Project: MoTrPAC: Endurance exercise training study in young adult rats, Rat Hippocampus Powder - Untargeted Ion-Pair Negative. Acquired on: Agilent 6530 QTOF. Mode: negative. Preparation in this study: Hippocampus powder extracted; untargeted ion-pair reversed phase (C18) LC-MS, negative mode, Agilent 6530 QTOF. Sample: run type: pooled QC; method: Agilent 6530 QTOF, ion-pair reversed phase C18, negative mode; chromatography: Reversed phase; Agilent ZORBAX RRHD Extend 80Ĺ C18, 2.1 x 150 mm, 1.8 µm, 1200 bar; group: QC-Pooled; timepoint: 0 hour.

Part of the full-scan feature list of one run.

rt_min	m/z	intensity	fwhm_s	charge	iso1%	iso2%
15.65	870.528	1.2e3	5	-	-	-
15.66	925.606	3.0e3	6	1	50	-
15.66	568.356	2.7e3	12	-	-	-
15.66	1032.566	2.5e3	6	1	50	-
15.66	626.306	2.3e3	6	-	-	-
15.66	687.458	2.3e3	5	-	-	-
15.66	690.427	1.6e3	5	-	-	-
15.66	826.270	1.4e3	9	-	-	-
15.66	281.244	1.2e3	5	-	-	-
15.66	842.483	1.1e3	47	-	-	-
15.66	957.630	1.0e3	16	-	-	-
15.68	446.213	3.4e3	7	-	-	-
15.68	571.337	3.3e3	8	-	-	-
15.68	443.240	2.6e3	7	1	28	-
15.68	581.456	2.5e3	5	1	46	-
15.68	629.281	2.4e3	7	-	-	-
15.68	559.472	1.8e3	5	-	-	-
15.68	1117.543	1.7e3	7	1	73	-
15.68	930.512	1.2e3	22	-	-	-
15.68	438.299	1.1e3	8	-	-	-
15.70	567.342	3.9e3	9	-	-	-
15.70	634.339	3.0e3	8	1	56	-
15.70	714.261	2.2e3	8	-	-	-
15.70	537.320	1.9e3	8	-	-	-
15.70	449.189	1.8e3	7	-	-	-
15.70	528.218	1.3e3	5	-	-	-
15.70	639.327	1.1e3	14	-	-	-
15.71	434.282	1.5e3	5	-	-	-
15.71	711.288	1.2e3	10	-	-	-
15.73	564.367	2.8e3	7	1	34	-
15.73	411.253	1.7e3	5	-	-	-
15.73	409.272	1.4e3	8	-	-	-
15.75	141.016	1.1e3	10	-	-	-
15.76	543.342	3.8e3	11	1	57	-
15.76	540.366	2.6e3	8	-	-	-
15.76	627.433	2.0e3	6	-	-	-
15.76	621.338	1.2e3	10	-	-	-
15.78	1010.239	2.4e3	6	1	29	-
15.78	1095.217	2.2e3	8	-	-	-
15.78	952.401	2.0e3	8	1	58	-
